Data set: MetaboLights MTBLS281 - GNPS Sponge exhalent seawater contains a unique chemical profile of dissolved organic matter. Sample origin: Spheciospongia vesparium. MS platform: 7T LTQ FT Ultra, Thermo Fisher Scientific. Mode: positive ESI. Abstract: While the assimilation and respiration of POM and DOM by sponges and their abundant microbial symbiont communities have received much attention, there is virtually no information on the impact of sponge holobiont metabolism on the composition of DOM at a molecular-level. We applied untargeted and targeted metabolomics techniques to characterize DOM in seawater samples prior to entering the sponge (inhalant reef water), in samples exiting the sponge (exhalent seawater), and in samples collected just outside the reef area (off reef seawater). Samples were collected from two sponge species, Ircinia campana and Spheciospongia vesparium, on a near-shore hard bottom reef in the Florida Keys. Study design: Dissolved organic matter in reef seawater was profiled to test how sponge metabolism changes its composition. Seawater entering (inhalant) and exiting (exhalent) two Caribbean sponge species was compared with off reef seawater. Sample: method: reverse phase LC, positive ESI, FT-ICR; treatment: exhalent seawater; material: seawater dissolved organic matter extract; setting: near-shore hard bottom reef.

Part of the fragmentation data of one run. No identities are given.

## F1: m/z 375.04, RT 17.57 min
247.1019=1.00
357.1378=0.50
356.1627=0.15
329.1365=0.14
339.1291=0.12
330.1364=0.06
315.1654=0.05
311.1743=0.04
149.1824=0.04
343.1606=0.04
247.9998=0.03
207.2581=0.03
328.1207=0.03
357.9559=0.03
347.0533=0.03
317.1229=0.03
331.1622=0.02
229.0309=0.02

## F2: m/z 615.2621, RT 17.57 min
487.2559=1.00
597.1312=0.86
385.2415=0.29
455.1494=0.25
399.1715=0.22
468.8637=0.19
469.4069=0.17
579.3573=0.17
473.3400=0.15
571.4224=0.15
596.2874=0.14
488.2763=0.13
429.5084=0.12
598.0400=0.11
294.8555=0.09
583.3286=0.09
367.2046=0.09
470.3474=0.08
555.1507=0.08
551.0688=0.07
561.2698=0.07
456.2845=0.07
584.5034=0.07
471.1776=0.06
261.0566=0.06
506.1125=0.06
556.0150=0.05
475.5528=0.05

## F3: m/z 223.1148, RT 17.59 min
162.9501=1.00
205.0714=0.76
176.9564=0.32
172.0455=0.10
150.9085=0.05
204.1149=0.05
181.0503=0.04
148.1225=0.03
149.0054=0.03
179.0005=0.03
195.0971=0.02
139.0077=0.02

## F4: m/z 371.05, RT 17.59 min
187.0302=1.00
353.0137=0.91
244.0828=0.89
243.1016=0.88
229.1043=0.72
329.1747=0.27
352.0685=0.24
225.1476=0.22
227.2508=0.21
325.1187=0.21
215.0986=0.20
335.0498=0.18
201.0437=0.14
226.1126=0.11
307.0745=0.10
315.2138=0.10
354.0933=0.08
174.9444=0.07
211.1093=0.07
317.1638=0.06
327.1216=0.05
291.1746=0.05
311.2910=0.05
309.2834=0.04
173.0391=0.04
326.1004=0.04
197.1570=0.04
207.1563=0.03

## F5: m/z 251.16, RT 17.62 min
233.1027=1.00
201.1063=0.18
205.1126=0.16
191.1145=0.10
209.0925=0.09
177.1194=0.09
207.1490=0.07
215.0493=0.07
179.1827=0.06
175.0426=0.05
193.0672=0.04
223.0258=0.04
234.0826=0.04
162.9889=0.04
161.1411=0.04
122.9535=0.03
151.1356=0.03
187.1870=0.03
159.1216=0.03
173.1852=0.03
181.1259=0.03
202.1454=0.02
132.9782=0.02
195.2306=0.02
164.9281=0.02
145.0411=0.02
138.9745=0.02

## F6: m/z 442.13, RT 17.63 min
396.8604=1.00
423.1930=0.26
378.9781=0.24
424.2323=0.22
425.0222=0.08
405.2133=0.06
406.1347=0.04
414.0890=0.04
397.4291=0.04
378.2275=0.04
407.0779=0.03
395.9865=0.03
395.0432=0.03
300.0974=0.02
381.2959=0.02
360.2577=0.02
269.2115=0.02

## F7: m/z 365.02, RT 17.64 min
347.0273=1.00
124.9214=0.30
306.8972=0.25
346.2864=0.23
220.1497=0.20
322.9617=0.15
329.1082=0.13
237.0175=0.12
319.1038=0.12
305.0460=0.11
202.0390=0.10
248.1295=0.08
106.9721=0.06
238.1929=0.05
219.1073=0.04
333.0725=0.04
320.1293=0.04
321.1808=0.04
348.0710=0.04
153.1084=0.03
301.0632=0.03
337.0000=0.03
178.0758=0.03
195.0462=0.03
253.1722=0.02
318.2108=0.02
249.2553=0.02
231.1312=0.02

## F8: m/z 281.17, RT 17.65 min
263.0435=1.00
235.0777=0.19
245.0843=0.12
211.0563=0.07
165.0818=0.07
193.0070=0.07
221.0471=0.07
253.2328=0.04
183.2117=0.04
239.1384=0.04
217.1165=0.03
207.0814=0.03
209.0882=0.03
237.2542=0.02

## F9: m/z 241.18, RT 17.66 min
223.0787=1.00
205.0466=0.22
163.0724=0.11
213.2382=0.05
199.0686=0.05
98.8545=0.04
195.1061=0.04
181.0869=0.04
224.0598=0.03
196.0234=0.02
121.0525=0.02
197.0420=0.02
187.1848=0.02

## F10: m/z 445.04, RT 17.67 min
427.0991=1.00
426.1528=0.36
399.0339=0.20
409.1395=0.16
217.0562=0.12
356.8329=0.10
381.1741=0.10
299.0174=0.08
398.3221=0.07
408.2567=0.06
400.0693=0.06
318.2788=0.05
383.1877=0.05
222.9325=0.05
417.1547=0.05
387.1256=0.04
385.2005=0.04
255.8799=0.04
401.3591=0.04
317.1759=0.04
362.3017=0.04
345.2208=0.03
281.9480=0.03
339.2752=0.03
382.3942=0.03
355.3094=0.03
325.1833=0.03
363.1053=0.03

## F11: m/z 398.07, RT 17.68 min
380.0322=1.00
379.4529=0.47
252.1034=0.17
353.1005=0.10
380.8855=0.09
334.9870=0.07
354.0474=0.05
356.1372=0.05
362.8675=0.04
253.1541=0.03
352.0709=0.03
338.0912=0.03
337.2337=0.03
333.9994=0.03
351.2810=0.02
388.7585=0.02
362.1341=0.02

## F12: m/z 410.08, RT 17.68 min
365.0575=1.00
392.0476=0.75
391.0583=0.48
393.0583=0.29
364.0618=0.15
375.1365=0.14
347.0675=0.11
351.3949=0.10
366.3976=0.10
382.3085=0.10
378.2443=0.09
369.1096=0.09
373.2314=0.09
293.0698=0.08
363.1084=0.08
381.3898=0.07
346.1122=0.06
374.2229=0.06
331.1621=0.06
348.2891=0.06
291.1809=0.06
337.2831=0.05
377.0361=0.04
383.0926=0.04
300.0271=0.04
400.1925=0.04
248.9545=0.04
348.8189=0.04

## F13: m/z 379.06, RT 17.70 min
251.0374=1.00
361.1393=0.70
246.0734=0.23
360.1907=0.22
201.0877=0.20
343.1547=0.11
363.9896=0.10
332.9518=0.08
160.9917=0.08
159.0192=0.07
319.0764=0.07
233.0168=0.07
334.1907=0.06
329.0696=0.06
203.1155=0.06
174.9962=0.05
136.9770=0.05
202.2337=0.04
341.9847=0.04
252.0309=0.04
335.1605=0.04
332.1144=0.04
133.1080=0.04
145.0522=0.04
321.0520=0.03
315.2335=0.03
279.1938=0.03
347.1454=0.03

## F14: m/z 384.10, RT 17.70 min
366.1593=1.00
365.2426=0.45
339.0552=0.32
366.9093=0.28
338.1009=0.18
342.3533=0.14
340.2793=0.11
349.0680=0.09
327.2307=0.08
321.3306=0.08
240.9687=0.08
238.1077=0.07
305.3784=0.07
322.1409=0.06
256.0762=0.06
209.1327=0.06
296.3105=0.06
324.3443=0.05
356.2048=0.04
189.1659=0.04
227.1438=0.04
307.2174=0.04
313.2446=0.04
351.7527=0.04
306.3197=0.04
347.1863=0.03
284.0056=0.03
343.1506=0.03

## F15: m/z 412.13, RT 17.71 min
348.7628=1.00
366.7081=0.38
394.1497=0.21
290.8799=0.17
393.1802=0.11
395.2615=0.08
376.1134=0.05
367.2408=0.04
365.7753=0.03
377.1450=0.02
150.9426=0.02
370.2642=0.02

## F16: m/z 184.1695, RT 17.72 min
112.0040=1.00
166.0628=0.23
128.0461=0.21
109.9452=0.07
142.0298=0.06
70.0184=0.06
123.9528=0.05
99.9911=0.03
85.9870=0.03

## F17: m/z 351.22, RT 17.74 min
333.0139=1.00
224.0823=0.27
315.2002=0.14
305.0921=0.10
309.1913=0.05
333.9683=0.05
291.2121=0.04
287.0878=0.04
293.1100=0.04
306.2912=0.04
307.2937=0.04
297.1567=0.04
269.3156=0.04
251.2065=0.03
273.0206=0.03
205.0113=0.03
270.9210=0.03
323.1570=0.03
223.2730=0.03
261.0706=0.03
235.1792=0.03
295.0659=0.02
289.1592=0.02
281.0693=0.02
288.2580=0.02
255.1609=0.02
221.1268=0.02

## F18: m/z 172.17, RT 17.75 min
130.0815=1.00
116.0281=0.37
153.9691=0.03
130.8761=0.03
157.0112=0.02
89.0711=0.02
73.9709=0.02

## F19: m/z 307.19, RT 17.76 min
289.0586=1.00
260.9691=0.25
271.0917=0.18
290.0646=0.10
247.0671=0.08
307.1866=0.08
279.1244=0.07
243.2670=0.05
177.1666=0.05
179.1086=0.04
217.0153=0.04
229.0085=0.04
251.1779=0.04
245.0771=0.04
219.1715=0.03
257.0699=0.03
231.0996=0.03
191.1268=0.03
130.1241=0.03
262.0714=0.03
249.0978=0.03
265.2628=0.03
227.0659=0.03
253.0758=0.03
233.0754=0.02
275.1353=0.02
221.1095=0.02
185.1213=0.02

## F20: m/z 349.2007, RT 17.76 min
331.1631=1.00
313.0445=0.19
303.1207=0.12
150.9641=0.09
221.1453=0.08
291.0175=0.07
285.2054=0.07
289.1236=0.07
203.1120=0.06
287.0178=0.05
295.2390=0.04
332.1806=0.04
271.2213=0.04
321.2585=0.04
305.2845=0.03
233.1930=0.03
163.0084=0.03
317.1270=0.03
259.2402=0.03
175.1071=0.03
109.0647=0.03
145.1263=0.03
275.1112=0.03
222.0376=0.03
330.4052=0.02
293.0422=0.02
267.1804=0.02
261.0405=0.02

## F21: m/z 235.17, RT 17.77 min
217.0338=1.00
179.0386=0.37
193.0474=0.21
189.0978=0.17
174.9496=0.16
207.1370=0.12
165.0336=0.09
161.1138=0.06
177.1179=0.06
193.8350=0.06
151.0008=0.06
191.1192=0.05
123.0918=0.05
137.1179=0.05
218.1360=0.05
163.0072=0.05
199.1544=0.04
172.9306=0.04
120.9146=0.04
146.9216=0.03
205.1828=0.03
145.0452=0.03
220.1004=0.03
190.0761=0.03
155.0826=0.03
159.1811=0.02
157.0444=0.02
108.9589=0.02

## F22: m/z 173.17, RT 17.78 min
131.0547=1.00
130.0234=0.43
116.9707=0.26
115.9951=0.25
131.9675=0.21
155.0314=0.07
145.0702=0.05
59.9062=0.04
158.1037=0.02

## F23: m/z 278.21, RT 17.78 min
260.0417=1.00
233.0944=0.64
109.0177=0.20
174.0533=0.18
200.9717=0.17
232.0743=0.16
236.0670=0.14
261.1306=0.13
219.1034=0.12
250.0942=0.09
234.1880=0.09
189.1465=0.06
236.8815=0.05
251.0854=0.05
218.1665=0.04
243.1006=0.03
220.0278=0.03
222.0185=0.03
175.1208=0.03
156.0681=0.03
255.1771=0.03
216.1864=0.03
139.1242=0.03
246.2322=0.03
96.0446=0.03
264.0493=0.02
229.1241=0.02
248.0638=0.02

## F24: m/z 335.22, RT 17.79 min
317.0657=1.00
299.0665=0.13
289.1482=0.13
271.2186=0.10
275.1675=0.06
261.1233=0.06
291.1103=0.05
273.2438=0.04
303.2870=0.03
277.1248=0.03
307.0390=0.03
318.0974=0.03
281.2100=0.03
221.1474=0.02
257.1852=0.02
259.1106=0.02
247.1632=0.02
207.1007=0.02

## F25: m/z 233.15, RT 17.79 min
215.0468=1.00
191.0354=0.60
108.9648=0.35
187.0474=0.34
205.1017=0.21
177.1069=0.16
158.9809=0.15
148.8977=0.14
189.1017=0.13
175.0899=0.12
173.2056=0.11
215.9354=0.10
197.1021=0.07
151.1077=0.06
160.9711=0.06
145.0125=0.05
156.9995=0.05
162.9918=0.04
188.2010=0.04
203.1142=0.04
147.0395=0.04
130.9603=0.04
121.0396=0.04
134.9068=0.03
174.1993=0.03
137.0172=0.03
218.1368=0.03
165.1088=0.03

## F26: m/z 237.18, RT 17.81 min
219.1212=1.00
165.0087=0.14
201.1057=0.14
191.0174=0.12
195.0280=0.10
177.0480=0.09
209.0697=0.09
205.0739=0.08
181.1107=0.07
147.0330=0.06
163.2083=0.06
161.0575=0.06
178.9828=0.05
220.0364=0.04
222.1644=0.04
153.0504=0.04
134.9379=0.04
196.0077=0.03
149.0534=0.03
192.9872=0.03
137.0043=0.03
167.0444=0.02
178.1244=0.02
123.0631=0.02
151.0953=0.02

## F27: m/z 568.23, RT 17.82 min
550.1542=1.00
396.9667=0.80
549.3011=0.53
550.9819=0.38
378.9072=0.30
523.3224=0.26
522.2786=0.24
532.1972=0.24
505.5323=0.18
533.0566=0.17
475.2706=0.13
525.0009=0.11
441.3428=0.10
521.2037=0.10
251.2164=0.10
396.4494=0.10
470.1753=0.09
504.3402=0.09
509.3422=0.09
194.2181=0.08
523.9424=0.08
558.9051=0.07
303.1821=0.07
437.3817=0.07
508.1115=0.07
423.3050=0.06
363.0883=0.06
355.2991=0.06

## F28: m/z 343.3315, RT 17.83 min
172.0484=1.00
173.1262=0.93
326.1255=0.17
327.0562=0.09
309.1259=0.03
299.2218=0.03

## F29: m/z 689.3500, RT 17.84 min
671.1555=1.00
672.1119=0.26
654.1362=0.15
627.4510=0.15
653.1010=0.14
549.6562=0.12
646.3195=0.11
561.1963=0.11
461.2062=0.09
643.3726=0.07
352.9287=0.07
642.7529=0.06
629.3761=0.06
669.9026=0.06
628.2408=0.05
634.2776=0.05
433.1212=0.05
652.3193=0.05
402.1474=0.05
428.3730=0.05
354.7737=0.04
544.1203=0.04
301.0771=0.04
607.0920=0.04
572.9785=0.04
581.3682=0.04
327.1500=0.04
381.4171=0.04

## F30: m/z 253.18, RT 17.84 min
235.0903=1.00
207.0498=0.12
217.1366=0.11
203.2249=0.08
197.0504=0.08
225.1081=0.06
193.0850=0.06
189.0359=0.05
211.1520=0.05
175.2161=0.04
125.0200=0.04
209.0478=0.03
179.1482=0.03
164.9632=0.03
210.1148=0.03
221.0252=0.03
195.0530=0.03
147.1757=0.03
162.9301=0.03
169.1440=0.03
123.0296=0.02
171.0281=0.02
224.2165=0.02
121.1460=0.02
151.0110=0.02
194.1635=0.02
236.0545=0.02
191.1840=0.02

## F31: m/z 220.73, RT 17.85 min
203.1136=1.00
202.0161=0.58
193.0892=0.47
178.9621=0.23
161.1811=0.23
175.0710=0.21
176.0000=0.18
162.9896=0.17
192.1378=0.17
204.1585=0.15
177.9433=0.14
164.9537=0.11
159.1039=0.10
118.9496=0.09
162.0118=0.08
159.9941=0.08
176.8776=0.07
148.0671=0.07
147.0168=0.07
188.0412=0.06
205.0544=0.06
121.0826=0.06
137.0426=0.05
132.9367=0.05
135.0376=0.04
189.0916=0.04
109.0173=0.04
173.9781=0.04

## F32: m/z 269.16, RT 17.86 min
251.0515=1.00
201.1363=0.14
233.1581=0.13
241.1401=0.09
223.1152=0.08
219.0590=0.05
164.9732=0.05
227.2378=0.04
187.1437=0.04
205.2291=0.04
252.1817=0.04
163.1165=0.04
189.1894=0.04
209.0717=0.03
179.1194=0.03
199.2453=0.03
147.1198=0.03
167.1765=0.03
192.9496=0.03
195.0854=0.03
213.0425=0.02
157.1044=0.02
153.1029=0.02
191.0682=0.02
137.1098=0.02
109.0533=0.02

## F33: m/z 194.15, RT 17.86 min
176.0294=1.00
152.8402=0.83
151.9773=0.45
177.0691=0.35
166.1214=0.31
179.1309=0.23
138.1516=0.21
134.9991=0.20
110.0001=0.20
149.9314=0.18
147.8912=0.14
124.0914=0.10
108.0333=0.10
58.0221=0.10
164.9607=0.07
134.1400=0.05
124.8996=0.05
149.0991=0.05
185.0346=0.05
163.0158=0.05
136.0538=0.04
147.0806=0.04
164.1022=0.04
171.0798=0.03
119.0754=0.03
130.0846=0.02
94.0323=0.02
156.2010=0.02

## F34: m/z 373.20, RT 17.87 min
355.0574=1.00
337.0237=0.25
327.0669=0.14
309.2764=0.08
331.1467=0.08
356.1170=0.08
354.0819=0.06
311.1506=0.06
246.0343=0.06
345.0981=0.06
329.2263=0.06
313.1423=0.05
175.1995=0.04
336.2997=0.04
327.9558=0.04
319.0165=0.04
245.0336=0.04
299.3361=0.04
291.0894=0.03
227.9500=0.03
157.1443=0.03
217.1834=0.03
150.9996=0.03
293.0354=0.03
313.9491=0.03
317.2750=0.03
326.2665=0.03
281.1860=0.02

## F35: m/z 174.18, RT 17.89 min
131.0806=1.00
132.1221=0.83
130.0628=0.56
116.9583=0.42
118.0135=0.37
115.9975=0.15
60.0073=0.04

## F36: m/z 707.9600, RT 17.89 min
689.4863=1.00
690.2572=0.33
662.3397=0.24
676.2744=0.21
671.1955=0.21
663.1932=0.13
581.2842=0.13
518.5493=0.10
672.9435=0.10
429.1275=0.10
562.2583=0.10
661.1138=0.09
626.6729=0.08
664.5776=0.08
466.9091=0.07
672.1785=0.07
645.1968=0.06
536.3470=0.06
357.2002=0.06
459.9501=0.06
494.2434=0.04
523.2330=0.04
583.3110=0.04
653.9536=0.04
601.3721=0.04
547.1464=0.04
504.0048=0.04
599.4272=0.04

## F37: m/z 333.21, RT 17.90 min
315.1130=1.00
297.0093=0.16
287.0905=0.14
305.1797=0.06
269.1761=0.06
207.1085=0.04
245.2361=0.04
231.2443=0.04
273.1396=0.03
259.0480=0.03
291.3064=0.03
289.0272=0.03
206.1198=0.03
275.0715=0.03
235.0352=0.02
316.1853=0.02
251.1734=0.02
247.0086=0.02
255.1003=0.02
314.1630=0.02
253.1652=0.02
233.2548=0.02

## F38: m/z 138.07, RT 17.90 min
109.9482=1.00
96.8766=0.87
69.0025=0.39
121.0551=0.37
119.9427=0.34
94.9538=0.10
123.1667=0.03

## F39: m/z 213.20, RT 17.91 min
194.9986=1.00
171.1731=0.22
185.0617=0.16
176.9976=0.16
167.0741=0.12
196.1400=0.09
168.9484=0.09
153.1526=0.07
157.0730=0.06
143.0326=0.06
180.8820=0.06
172.0163=0.05
88.0310=0.05
121.1303=0.05
127.0237=0.04
198.2286=0.04
192.9014=0.04
111.0262=0.03
91.1192=0.03
137.1516=0.03
81.0234=0.03
182.2109=0.02
152.0604=0.02

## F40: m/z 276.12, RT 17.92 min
258.0193=1.00
230.1840=0.25
248.0917=0.17
234.1815=0.14
168.0904=0.12
191.0706=0.10
232.2128=0.09
202.1837=0.08
259.1617=0.08
217.2586=0.08
244.0951=0.07
229.2746=0.06
257.2317=0.06
220.1584=0.05
190.0287=0.05
191.9171=0.05
185.9970=0.05
206.2426=0.04
216.1079=0.04
200.8646=0.04
178.8930=0.03
215.1738=0.03
149.1411=0.03
199.9257=0.03
162.9924=0.03
231.0753=0.03
261.9911=0.03
240.2842=0.02

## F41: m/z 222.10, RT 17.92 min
204.0619=1.00
148.0146=0.63
203.1497=0.19
87.9045=0.17
180.0589=0.14
194.2338=0.13
130.0523=0.11
162.9483=0.11
178.1614=0.10
193.1526=0.09
177.0712=0.08
179.1279=0.08
206.9789=0.07
181.0259=0.07
205.0278=0.07
161.1030=0.06
175.0710=0.06
116.0508=0.06
138.1214=0.05
162.0489=0.05
176.1146=0.05
143.9741=0.05
158.1836=0.04
164.9692=0.04
97.9508=0.04
191.8791=0.04
166.0311=0.04
186.1754=0.03

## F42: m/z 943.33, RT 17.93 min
899.0411=1.00
667.0779=0.60
831.3835=0.58
924.8635=0.54
880.9500=0.53
799.3132=0.37
853.3411=0.36
653.1552=0.36
925.7407=0.34
888.3380=0.32
789.3627=0.31
587.1492=0.28
641.2789=0.25
581.2855=0.24
492.3486=0.23
728.3611=0.22
896.2847=0.17
862.8654=0.17
802.0010=0.16
907.1964=0.15
466.1281=0.15
924.1254=0.11
816.0298=0.09
529.4167=0.07

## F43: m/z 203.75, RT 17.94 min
186.0148=1.00
125.9155=0.67
185.0152=0.56
167.9279=0.34
175.0097=0.28
147.0055=0.23
161.9669=0.23
133.0462=0.19
160.9985=0.19
176.0273=0.14
119.0291=0.13
138.0408=0.12
157.0312=0.11
160.0909=0.11
159.1204=0.10
143.9884=0.08
145.0449=0.06
104.9965=0.05
124.8528=0.05
186.8752=0.04
189.1109=0.04
116.9095=0.03
127.0349=0.03
121.0182=0.03
129.9965=0.03
119.9221=0.03
143.1277=0.03
149.9503=0.03

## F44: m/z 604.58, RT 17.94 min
586.0992=1.00
587.0646=0.56
569.0303=0.24
568.2454=0.17
560.0900=0.12
572.3907=0.12
476.2487=0.11
550.2817=0.09
504.1305=0.08
587.6470=0.07
540.7263=0.07
405.6630=0.07
551.0738=0.07
561.1559=0.07
524.1916=0.06
558.6731=0.06
388.9818=0.05
555.0169=0.05
559.3668=0.05
433.1141=0.05
425.3623=0.05
533.0001=0.05
595.0186=0.05
566.7852=0.05
477.1779=0.05
441.9981=0.05
500.0703=0.05
532.3538=0.04

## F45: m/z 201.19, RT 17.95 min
182.9997=1.00
165.0697=0.45
173.0914=0.13
109.0249=0.11
159.1700=0.11
95.0117=0.10
83.0260=0.06
145.0347=0.04
169.0317=0.03
96.8533=0.03
81.0195=0.02

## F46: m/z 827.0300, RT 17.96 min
809.3976=1.00
808.8784=0.99
790.8094=0.92
808.1674=0.75
782.2312=0.37
439.1399=0.35
567.5244=0.32
641.5896=0.29
799.0441=0.26
810.1015=0.24
746.4733=0.23
747.4079=0.22
449.5343=0.22
550.0002=0.21
666.5618=0.20
637.1374=0.19
789.2397=0.17
693.8420=0.17
781.3661=0.16
699.2799=0.16
595.6518=0.16
771.7312=0.15
604.1997=0.15
365.3407=0.15
671.0661=0.14
715.0658=0.13
780.0947=0.13
784.3206=0.12

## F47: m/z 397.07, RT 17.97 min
378.9388=1.00
225.1767=0.15
251.0570=0.13
378.2919=0.05
361.2930=0.05
351.1397=0.04
333.1659=0.03
380.1077=0.02
369.2382=0.02
269.9412=0.02
355.2160=0.02

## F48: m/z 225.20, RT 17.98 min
99.9950=1.00
207.0193=0.37
143.0312=0.07
165.0396=0.07
179.0295=0.05
197.2048=0.05
183.0608=0.04
83.0103=0.04
189.1318=0.03
210.0257=0.03
109.0613=0.02

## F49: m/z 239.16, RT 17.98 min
221.0735=1.00
193.0795=0.25
203.0163=0.24
211.0448=0.16
179.0024=0.15
196.9082=0.14
175.0035=0.12
195.0594=0.06
152.9387=0.06
183.0513=0.05
163.1674=0.05
224.1085=0.05
151.1376=0.03
177.1733=0.03
222.0801=0.03
155.1214=0.03
180.8608=0.03
126.9321=0.02
135.0832=0.02
147.1003=0.02
169.0768=0.02
123.0554=0.02
210.2042=0.02
185.0958=0.02

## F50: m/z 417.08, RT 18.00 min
402.0734=1.00
403.0689=0.22
399.1374=0.20
398.3777=0.10
387.0766=0.08
401.1094=0.07
381.2051=0.05
289.1356=0.05
371.1179=0.05
353.1448=0.03
374.0770=0.03
323.1727=0.03
388.1099=0.03
182.8963=0.03
359.9525=0.02

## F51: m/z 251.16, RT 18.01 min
233.0511=1.00
201.0879=0.63
205.0436=0.14
209.0853=0.14
223.2407=0.08
191.0137=0.07
172.9775=0.06
207.0784=0.05
234.0688=0.05
215.0856=0.05
175.1211=0.05
193.0536=0.04
188.9486=0.04
146.9405=0.04
195.1357=0.04
187.1725=0.04
203.0600=0.03
109.0137=0.03
163.1358=0.03
161.0591=0.03
178.9337=0.03
135.1050=0.03
221.0830=0.03
159.2080=0.02
166.9978=0.02
181.0360=0.02
177.0210=0.02
119.0585=0.02
